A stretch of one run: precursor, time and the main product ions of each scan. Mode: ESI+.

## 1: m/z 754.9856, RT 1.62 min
strong (>30%): 496.338 518.320 754.994
medium (5-30%): 104.110 459.240 478.317
weak (<5%): 184.073 491.268

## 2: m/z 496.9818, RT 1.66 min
strong (>30%): 184.073 478.329
medium (5-30%): 86.099 104.108 125.000 313.274 479.332 494.778
weak (<5%): 166.062 185.078 258.110 419.256

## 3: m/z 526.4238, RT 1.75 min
strong (>30%): 104.107 184.073 185.078 186.077 485.296 508.358 526.424
medium (5-30%): 59.064 187.079 188.082 261.115 263.131 263.142 327.211 441.297 466.148 467.281 473.349 483.249 485.237 509.380 509.402

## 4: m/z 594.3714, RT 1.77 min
strong (>30%): 594.371
medium (5-30%): 104.108 184.073 478.260 535.278
weak (<5%): 86.100 124.999 146.984 162.946 389.304 411.310 419.186 431.184 449.183 475.210 478.329 491.238 534.287 592.409 592.488

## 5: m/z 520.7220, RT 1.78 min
strong (>30%): 184.071 184.080
medium (5-30%): 86.107 461.242 502.394
weak (<5%): 86.098 104.109

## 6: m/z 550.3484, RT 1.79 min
strong (>30%): 184.073 550.348
weak (<5%): 59.066 125.001 185.071 229.004 435.160 491.237

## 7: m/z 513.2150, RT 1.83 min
strong (>30%): 457.149 513.220
medium (5-30%): 232.983 250.986 319.195
weak (<5%): 393.180 455.737

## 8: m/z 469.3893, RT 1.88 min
strong (>30%): 415.356 433.365 469.388
medium (5-30%): 177.130 263.236 291.229 367.356 391.354 397.344 405.371 451.380
weak (<5%): 83.088 125.133 149.133 217.194 246.159 279.229 319.196 328.290 349.340 387.353 409.362

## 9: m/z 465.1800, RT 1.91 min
strong (>30%): 213.053 259.014 377.084 465.182
medium (5-30%): 83.054 113.000 117.013 147.020 165.025 165.030 175.011 195.039 331.130 387.189 409.109
weak (<5%): 147.036

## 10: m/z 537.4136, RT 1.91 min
strong (>30%): 477.181 537.410
medium (5-30%): 229.002 319.196 339.247 343.193 435.191 436.170 479.202 492.238 495.195 502.398
weak (<5%): 484.384 501.397

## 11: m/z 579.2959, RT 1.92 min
strong (>30%): 579.296
medium (5-30%): 59.063 519.260 523.118
weak (<5%): 104.107 147.024 147.119 195.042 213.050 223.055 228.998 271.204 309.021 335.170 355.214 385.246 391.000 391.016 411.056 437.166 465.172 519.223

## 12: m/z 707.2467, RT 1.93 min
strong (>30%): 427.012 457.150 513.212 707.247
medium (5-30%): 217.017
weak (<5%): 232.984 324.903 445.014 455.714 513.362 689.243

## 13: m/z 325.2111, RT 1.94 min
strong (>30%): 325.213
medium (5-30%): 184.070 304.667 309.213
weak (<5%): 223.109 308.131

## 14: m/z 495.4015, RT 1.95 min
strong (>30%): 435.166 441.378 459.390 477.389 495.404
medium (5-30%): 85.029 117.017 149.130 183.050 229.000 317.245 393.356 393.377 417.409 442.485 459.407 477.166 477.175
weak (<5%): 95.095 121.103 165.167 217.012

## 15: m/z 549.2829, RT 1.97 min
strong (>30%): 59.064 184.074 490.242
medium (5-30%): 104.109 105.111 185.077 327.288 435.167 473.261 489.241 493.220 493.275 531.356 547.547
weak (<5%): 86.101 125.000 229.002 258.108 366.311 448.281 531.384 547.642

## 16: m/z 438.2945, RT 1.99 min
strong (>30%): 438.295
medium (5-30%): 266.284 284.294 319.189 420.281
weak (<5%): 133.117 155.014 319.214 364.260 420.308

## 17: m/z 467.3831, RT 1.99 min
strong (>30%): 59.064 467.385
medium (5-30%): 195.036
weak (<5%): 260.020

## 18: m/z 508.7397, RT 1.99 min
strong (>30%): 104.107 104.117 184.075
medium (5-30%): 100.111

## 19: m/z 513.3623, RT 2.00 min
strong (>30%): 457.153 513.365
medium (5-30%): 104.107 184.074 185.077 186.078 232.984 319.192 495.351
weak (<5%): 86.101 105.110 125.003 187.081 319.212 455.706 493.355 511.725

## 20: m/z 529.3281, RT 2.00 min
strong (>30%): 529.330
medium (5-30%): 104.108 327.292 445.195 492.274 492.347 499.794
weak (<5%): 86.099 136.931 162.945 162.970 163.025 240.100 316.956 336.678 433.202 444.332 445.211 473.130 490.780

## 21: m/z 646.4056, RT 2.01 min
strong (>30%): 646.403
medium (5-30%): 184.073 463.343
weak (<5%): 104.106 184.052 586.348 605.300

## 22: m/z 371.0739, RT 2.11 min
strong (>30%): 116.969 195.036
medium (5-30%): 268.951 310.998 329.006
weak (<5%): 114.953 118.984 134.981 184.859 190.884 232.976 353.042 355.057 355.076

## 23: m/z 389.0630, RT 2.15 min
strong (>30%): 116.969 195.036
medium (5-30%): 371.055
weak (<5%): 134.978 152.990 389.064

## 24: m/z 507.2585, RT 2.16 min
strong (>30%): 377.091 378.093 434.159 490.218
medium (5-30%): 147.022 321.028 322.033 433.158
weak (<5%): 148.023 175.014 241.062 488.681 489.226

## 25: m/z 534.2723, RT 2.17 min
strong (>30%): 433.153 534.273
medium (5-30%): 244.998 321.028 377.091 489.216
weak (<5%): 147.019 478.211

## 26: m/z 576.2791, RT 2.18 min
strong (>30%): 88.076 377.089 433.153 535.189
medium (5-30%): 88.084 119.083 184.079 195.039 411.179 412.191 453.190 516.077 516.227 535.260 535.296 535.370
weak (<5%): 487.305

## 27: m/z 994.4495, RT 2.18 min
strong (>30%): 433.152 489.216 506.242 994.457
medium (5-30%): 377.092 865.299 921.373 934.356 977.430
weak (<5%): 377.119 489.259

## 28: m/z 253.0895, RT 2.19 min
strong (>30%): 59.064 116.968 195.035
medium (5-30%): 134.980 253.090
weak (<5%): 114.953 152.989

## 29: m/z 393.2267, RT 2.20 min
strong (>30%): 149.023
medium (5-30%): 167.035 196.041 201.043 217.028 310.175 311.175 376.254 376.270 393.231
weak (<5%): 57.077 113.137 115.079 116.968 292.210 351.152 352.169

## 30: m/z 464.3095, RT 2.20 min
strong (>30%): 310.308 446.300 464.310
medium (5-30%): 171.134 292.299 292.315 390.280
weak (<5%): 116.970 223.169

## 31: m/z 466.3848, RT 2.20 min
strong (>30%): 403.359 413.346 431.352 449.357
medium (5-30%): 259.204 283.273 389.344 449.382
weak (<5%): 145.103 213.164 333.280 395.323

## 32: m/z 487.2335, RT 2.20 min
strong (>30%): 427.010 487.240
medium (5-30%): 146.871 148.890 217.097 232.987 235.108 281.068 324.907
weak (<5%): 217.015 235.126 324.926 445.013

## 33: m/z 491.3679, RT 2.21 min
strong (>30%): 491.373
medium (5-30%): 195.036 211.130 234.981 322.027 377.094 378.094 379.094 411.054 434.164 435.148 473.245
weak (<5%): 147.017 160.993 235.074 239.165 303.228 321.027 323.038 435.180

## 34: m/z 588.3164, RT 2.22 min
strong (>30%): 195.035 394.051 530.365 532.113 547.269 588.319
medium (5-30%): 59.064 100.115 217.021 232.986 341.295 394.086 418.161 427.009 468.176 471.289 489.225 527.192 528.128 528.202 547.178 547.335

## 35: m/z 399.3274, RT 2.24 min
strong (>30%): 279.218 280.222
medium (5-30%): 59.063 280.247 297.198 298.195 299.159 299.188 316.198 339.212 339.232 339.262 339.280 358.212 381.296
weak (<5%): 295.197

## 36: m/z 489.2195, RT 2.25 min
strong (>30%): 232.984 489.223
medium (5-30%): 146.874 148.889 294.997 321.033 377.093 433.153
weak (<5%): 129.015 147.019 175.015 217.020 233.006 250.997 295.199 429.011

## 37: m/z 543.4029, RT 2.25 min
strong (>30%): 543.403
medium (5-30%): 104.109 124.999 184.073 240.100 483.185
weak (<5%): 341.304 483.107 484.245 506.362

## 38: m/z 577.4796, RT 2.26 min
strong (>30%): 577.480
medium (5-30%): 391.358 428.756 517.328 541.456 556.888 559.471
weak (<5%): 121.104 139.115 185.115 245.229 263.241 279.231 375.341 375.360 377.219 435.352 449.363 457.203 536.236 536.360 560.370

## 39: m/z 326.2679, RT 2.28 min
strong (>30%): 282.272 285.247 308.260
medium (5-30%): 83.085 115.089 225.124 282.284 309.198
weak (<5%): 126.115

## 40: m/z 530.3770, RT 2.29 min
strong (>30%): 489.222
medium (5-30%): 232.983 471.299 507.240 530.379
weak (<5%): 146.869 148.888 250.996 507.337

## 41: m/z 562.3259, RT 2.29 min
strong (>30%): 562.323
medium (5-30%): 104.109 288.984 503.258 506.297
weak (<5%): 162.950 232.982 279.960 306.006 502.111

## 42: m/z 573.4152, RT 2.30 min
strong (>30%): 573.417
medium (5-30%): 195.037 453.184 513.218
weak (<5%): 116.970 146.985 295.203 333.168 371.265 471.184 513.318 555.443

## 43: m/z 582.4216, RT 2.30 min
strong (>30%): 524.370
medium (5-30%): 184.074 506.363 582.418
weak (<5%): 104.108 453.183 541.367

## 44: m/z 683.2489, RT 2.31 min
strong (>30%): 427.012 683.251
medium (5-30%): 232.984 324.912 445.023 554.832
weak (<5%): 195.037 627.003

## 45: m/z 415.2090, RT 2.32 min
strong (>30%): 295.195 415.209
medium (5-30%): 301.143 303.088 313.202 355.220 355.234
weak (<5%): 217.016 221.119 355.068

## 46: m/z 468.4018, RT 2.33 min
strong (>30%): 415.360 433.367 468.406
medium (5-30%): 81.073 279.225 313.264 391.361 397.345 397.359 405.373 433.348 451.390
weak (<5%): 109.102 159.120 307.190 451.374

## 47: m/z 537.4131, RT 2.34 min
strong (>30%): 184.074 195.028 217.022 297.237 321.034 377.081 377.109 417.160 479.192 508.360 519.363 537.406
medium (5-30%): 95.093 104.114 153.128 195.046 407.386 481.124 501.391

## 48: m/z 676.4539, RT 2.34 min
strong (>30%): 616.175 676.452
medium (5-30%): 184.074
weak (<5%): 548.339 557.190 616.372 617.196 618.179

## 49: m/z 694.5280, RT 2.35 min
strong (>30%): 579.535
medium (5-30%): 184.074 634.316 694.529
weak (<5%): 253.257 407.254 500.191 524.361 634.419 636.472 677.395

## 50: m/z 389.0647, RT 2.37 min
strong (>30%): 116.969 195.036
medium (5-30%): 371.053
weak (<5%): 134.979 152.990 389.063

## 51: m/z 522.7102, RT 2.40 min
strong (>30%): 184.073 504.345 504.411
medium (5-30%): 104.111 125.003 168.203

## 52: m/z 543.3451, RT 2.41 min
strong (>30%): 543.345
medium (5-30%): 104.109 506.358 513.805
weak (<5%): 86.100 125.000 162.947 184.073 240.102 296.060 316.949 323.221 341.308 447.214 447.286 459.217 459.233 503.246 504.800 506.289 541.617 541.642

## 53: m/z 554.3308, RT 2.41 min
strong (>30%): 487.279 554.332
medium (5-30%): 104.109 146.982 341.301 371.101 537.185
weak (<5%): 86.096 104.123 174.963 487.309

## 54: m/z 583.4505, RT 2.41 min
strong (>30%): 525.374
medium (5-30%): 184.074 507.363 524.372
weak (<5%): 104.108 185.078 441.763 442.266

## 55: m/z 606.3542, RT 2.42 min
strong (>30%): 606.359
medium (5-30%): 104.106 217.013 217.029 218.021 411.044 411.065 412.042 487.284 489.294 546.353
weak (<5%): 412.058 507.364

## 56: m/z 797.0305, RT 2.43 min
strong (>30%): 797.035
medium (5-30%): 104.107 184.075 524.364 524.383 535.364 546.355
weak (<5%): 487.285 506.354 506.364 506.379 546.325 785.439

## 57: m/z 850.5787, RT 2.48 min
strong (>30%): 546.352 850.585
medium (5-30%): 465.235 487.282 568.336
weak (<5%): 104.109 262.083 656.440 667.456 747.481 791.447

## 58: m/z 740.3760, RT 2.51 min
strong (>30%): 546.355
medium (5-30%): 321.210 487.281
weak (<5%): 557.369 681.391

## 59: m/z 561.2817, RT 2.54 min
strong (>30%): 561.282
medium (5-30%): 59.063 59.074 459.218 479.191 501.260 520.261 520.273

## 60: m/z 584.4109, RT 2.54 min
strong (>30%): 219.174 220.177
weak (<5%): 163.111 203.141 511.295 567.358

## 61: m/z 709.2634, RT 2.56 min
strong (>30%): 427.009 709.263
medium (5-30%): 232.978 324.906 342.922 660.272 701.433
weak (<5%): 146.870 445.020 515.239

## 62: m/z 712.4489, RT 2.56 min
strong (>30%): 712.451
medium (5-30%): 529.387 581.243 637.309 653.362 653.385
weak (<5%): 184.071 427.007 529.357 627.288 637.273 637.337

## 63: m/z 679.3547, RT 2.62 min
strong (>30%): 582.247 637.302 638.307
medium (5-30%): 525.181 526.179 581.245 679.363
weak (<5%): 393.088 469.115 619.163

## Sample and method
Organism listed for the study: Homo sapiens/Rattus norvegicus
Method: QTOF positive mode
Study: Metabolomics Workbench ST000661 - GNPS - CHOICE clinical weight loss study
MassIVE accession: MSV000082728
